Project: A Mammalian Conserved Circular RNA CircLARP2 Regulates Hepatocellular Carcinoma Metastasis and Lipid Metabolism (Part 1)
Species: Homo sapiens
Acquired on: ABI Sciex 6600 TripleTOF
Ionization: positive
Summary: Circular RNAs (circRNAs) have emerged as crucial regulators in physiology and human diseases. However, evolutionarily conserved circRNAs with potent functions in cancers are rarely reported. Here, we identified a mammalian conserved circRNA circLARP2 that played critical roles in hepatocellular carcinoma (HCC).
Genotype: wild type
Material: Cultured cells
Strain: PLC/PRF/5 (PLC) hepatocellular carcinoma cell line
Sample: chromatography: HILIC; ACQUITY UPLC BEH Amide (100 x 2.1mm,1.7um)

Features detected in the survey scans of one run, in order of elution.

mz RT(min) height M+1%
298.0960 0.81 1.2e7 16
205.0678 0.81 8.8e6 -
256.8200 0.81 2.7e6 -
254.8229 0.81 2.0e6 -
244.0786 0.82 1.3e7 8
210.1330 0.82 8.8e6 -
230.1241 0.82 4.2e6 -
485.3574 0.82 1.9e6 -
243.1822 0.82 1.8e6 -
216.9222 0.84 1.1e7 -
223.1411 0.84 8.7e6 -
232.1149 0.84 8.1e6 -
218.1380 0.84 3.8e6 -
218.9192 0.84 3.7e6 -
357.0869 0.84 1.9e6 -
226.9508 0.85 3.0e7 -
226.0444 0.85 1.5e7 11
285.0937 0.85 1.3e7 13
210.0496 0.85 1.2e7 -
249.0604 0.85 1.1e7 12
280.0912 0.85 1.1e7 -
265.1111 0.85 9.9e6 13
258.1094 0.85 8.4e6 6
205.0967 0.85 6.5e6 -
232.1537 0.85 5.7e6 -
316.2110 0.85 5.2e6 18
362.9252 0.85 3.6e6 -
206.0395 0.85 3.2e6 -
232.8960 0.85 3.1e6 -
294.9381 0.85 3.0e6 -
362.0188 0.85 2.5e6 -
352.8967 0.85 2.4e6 -
246.1693 0.85 2.1e6 -
231.1197 0.85 2.0e6 -
217.1053 0.85 2.0e6 -
242.0183 0.85 2.0e6 -
379.0688 0.85 1.9e6 -
202.0857 0.86 1.0e7 11
242.9248 0.86 8.2e6 -
312.0397 0.86 6.4e6 -
219.1122 0.86 6.3e6 23
271.1144 0.86 4.8e6 -
430.9126 0.86 3.9e6 -
270.9770 0.86 3.1e6 -
239.1150 0.86 2.5e6 -
289.1614 0.86 2.4e6 -
265.0342 0.86 2.1e6 -
446.8864 0.86 2.1e6 -
378.8994 0.86 2.1e6 -
346.0241 0.86 2.1e6 -
385.0348 0.86 2.0e6 -
301.0675 0.88 8.7e6 -
303.1771 0.88 3.4e6 -
296.0652 0.88 3.4e6 -
252.0921 0.88 3.4e6 -
245.1353 0.88 3.1e6 -
328.2452 0.88 3.0e6 -
205.1307 0.88 2.9e6 -
279.2036 0.88 2.8e6 -
599.3880 0.88 2.0e6 -
389.1130 0.88 1.9e6 -
269.0415 0.88 1.8e6 -
431.0937 0.89 1.6e7 29
367.1313 0.89 7.0e6 16
259.1510 0.89 3.0e6 -
344.1418 0.89 2.7e6 -
287.0883 0.89 2.6e6 -
317.1927 0.89 2.3e6 -
267.1853 0.89 2.3e6 -
306.2630 0.90 2.6e7 17
284.2188 0.90 5.3e6 14
269.2005 0.90 4.7e6 -
350.2890 0.90 3.2e6 -
295.1775 0.90 2.9e6 -
239.0883 0.90 2.8e6 -
273.1665 0.90 2.4e6 -
200.2004 0.92 5.6e6 -
234.2058 0.92 4.2e6 -
469.0498 0.92 2.6e6 -
430.2425 0.93 3.7e6 -
378.3202 0.93 3.2e6 -
213.1128 0.93 1.8e6 -
334.2943 0.96 2.5e7 23
477.2238 0.96 4.4e6 -
475.2081 0.96 3.2e6 -
328.2240 0.96 3.1e6 -
241.1329 0.96 3.0e6 -
266.1509 0.96 2.9e6 -
372.2501 0.96 2.0e6 -
273.0902 0.98 1.3e7 21
228.2316 0.98 1.1e7 18
202.2160 0.98 6.8e6 13
312.2501 0.98 6.1e6 17
356.2761 0.98 3.8e6 -
228.1951 0.98 3.7e6 -
350.2083 0.98 2.0e6 -
378.2644 0.99 2.2e6 -
272.2576 0.99 2.1e6 -
268.2240 0.99 1.8e6 -
211.1224 1.02 2.1e7 15
